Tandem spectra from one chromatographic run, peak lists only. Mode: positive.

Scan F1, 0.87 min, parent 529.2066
{409.173, 19}
{473.146, 100}
{529.208, 53}

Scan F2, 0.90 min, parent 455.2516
{59.062, 36}
{453.720, 2}
{455.253, 100}

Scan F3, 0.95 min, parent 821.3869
{407.180, 87}
{423.156, 8}
{437.192, 100}
{453.163, 13}
{479.242, 17}
{821.386, 78}

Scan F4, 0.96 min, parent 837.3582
{423.158, 61}
{437.193, 8}
{438.195, 6}
{439.196, 5}
{453.166, 100}
{495.213, 31}
{837.369, 40}

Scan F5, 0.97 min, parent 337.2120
{59.062, 43}
{133.064, 6}
{144.095, 3}
{159.119, 2}
{187.116, 3}
{201.043, 2}
{214.949, 2}
{279.101, 3}
{319.250, 3}
{337.210, 100}

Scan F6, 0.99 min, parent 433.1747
{119.085, 36}
{120.088, 16}
{133.064, 7}
{135.080, 12}
{136.083, 7}
{281.136, 7}
{282.140, 10}
{415.211, 5}
{416.214, 100}
{433.174, 13}

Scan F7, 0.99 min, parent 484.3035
{88.113, 38}
{100.115, 2}
{133.086, 2}
{327.203, 7}
{397.185, 2}
{467.362, 3}
{482.768, 2}
{484.303, 100}

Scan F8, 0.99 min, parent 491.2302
{59.063, 19}
{337.275, 1}
{340.189, 1}
{423.149, 1}
{432.223, 1}
{489.665, 1}
{491.229, 100}

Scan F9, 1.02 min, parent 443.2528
{59.062, 26}
{83.046, 2}
{119.086, 4}
{120.090, 2}
{147.114, 3}
{263.129, 7}
{264.131, 10}
{398.177, 2}
{398.206, 13}
{443.256, 100}

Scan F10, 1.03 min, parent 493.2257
{59.062, 73}
{88.114, 22}
{97.073, 14}
{215.122, 20}
{335.125, 100}
{393.071, 19}
{395.127, 32}
{415.171, 15}
{451.185, 36}
{476.272, 18}

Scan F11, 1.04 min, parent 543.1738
{129.100, 2}
{156.138, 2}
{230.247, 17}
{231.249, 13}
{456.287, 8}
{470.132, 2}
{473.144, 4}
{483.186, 2}
{526.180, 5}
{543.176, 100}

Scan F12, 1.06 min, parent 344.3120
{98.984, 15}
{163.074, 9}
{174.992, 10}
{250.999, 11}
{295.226, 24}
{327.005, 30}
{327.078, 100}
{327.199, 9}
{327.254, 13}
{344.315, 39}

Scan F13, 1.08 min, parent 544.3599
{88.112, 17}
{156.135, 1}
{184.071, 2}
{230.249, 2}
{231.248, 2}
{456.276, 1}
{457.283, 6}
{509.323, 1}
{527.265, 1}
{544.362, 100}

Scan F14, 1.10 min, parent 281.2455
{95.084, 6}
{135.080, 6}
{149.022, 58}
{150.026, 81}
{151.027, 100}
{206.087, 6}
{207.088, 16}
{245.227, 7}
{263.244, 5}
{281.247, 36}

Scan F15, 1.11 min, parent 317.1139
{236.244, 3}
{246.228, 4}
{254.255, 3}
{256.966, 5}
{264.240, 7}
{281.249, 6}
{282.250, 44}
{299.256, 6}
{300.262, 29}
{317.112, 100}

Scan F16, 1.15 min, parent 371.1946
{59.062, 45}
{119.084, 3}
{129.052, 3}
{157.102, 5}
{159.019, 4}
{159.112, 4}
{185.128, 8}
{268.261, 5}
{275.279, 4}
{371.198, 100}

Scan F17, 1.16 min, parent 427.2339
{59.062, 100}
{88.113, 22}
{119.084, 41}
{133.063, 17}
{149.016, 18}
{276.158, 11}
{286.245, 43}
{344.978, 12}
{383.177, 16}
{410.259, 30}

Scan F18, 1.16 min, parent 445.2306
{59.063, 21}
{199.071, 2}
{315.180, 3}
{316.177, 5}
{348.313, 2}
{386.242, 3}
{400.255, 10}
{428.214, 3}
{428.307, 7}
{445.234, 100}

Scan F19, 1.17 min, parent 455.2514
{59.062, 41}
{119.087, 2}
{314.238, 2}
{395.162, 3}
{437.261, 2}
{455.253, 100}

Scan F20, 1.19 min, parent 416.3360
{85.030, 4}
{119.084, 22}
{120.087, 15}
{133.063, 2}
{135.079, 3}
{299.162, 3}
{339.255, 3}
{399.205, 7}
{399.247, 13}
{416.335, 100}

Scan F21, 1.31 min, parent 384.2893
{88.111, 100}
{133.065, 14}
{134.068, 13}
{205.123, 36}
{250.111, 14}
{283.139, 10}
{302.145, 56}
{349.266, 12}
{367.179, 14}
{367.289, 12}

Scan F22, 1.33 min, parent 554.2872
{413.267, 100}
{554.285, 99}

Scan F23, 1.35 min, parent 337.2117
{59.062, 100}
{279.091, 8}
{337.210, 66}

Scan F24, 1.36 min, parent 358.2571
{173.129, 8}
{193.120, 9}
{221.118, 12}
{253.140, 21}
{256.962, 10}
{281.212, 35}
{309.205, 100}
{341.090, 32}
{341.267, 7}
{358.256, 27}

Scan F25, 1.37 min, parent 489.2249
{59.062, 18}
{119.083, 3}
{133.064, 3}
{249.112, 6}
{250.118, 4}
{369.173, 3}
{416.217, 5}
{431.172, 3}
{472.276, 10}
{489.225, 100}

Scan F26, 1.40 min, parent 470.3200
{350.173, 6}
{411.249, 100}
{435.367, 8}
{470.324, 78}

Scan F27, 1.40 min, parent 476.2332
{431.173, 100}
{435.116, 7}
{476.231, 62}

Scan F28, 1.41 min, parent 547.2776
{59.063, 10}
{119.084, 2}
{133.086, 2}
{184.074, 1}
{247.207, 1}
{291.236, 1}
{529.370, 2}
{530.254, 1}
{530.373, 16}
{547.276, 100}

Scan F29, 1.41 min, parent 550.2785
{119.085, 28}
{129.054, 4}
{237.163, 6}
{265.109, 7}
{272.251, 3}
{413.157, 6}
{489.234, 4}
{507.248, 14}
{533.257, 84}
{550.281, 100}

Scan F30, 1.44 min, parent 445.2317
{59.063, 20}
{267.168, 10}
{301.140, 5}
{325.129, 6}
{325.210, 3}
{341.010, 3}
{385.173, 4}
{385.242, 4}
{428.221, 4}
{445.233, 100}

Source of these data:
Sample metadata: run type: pooled QC
Title: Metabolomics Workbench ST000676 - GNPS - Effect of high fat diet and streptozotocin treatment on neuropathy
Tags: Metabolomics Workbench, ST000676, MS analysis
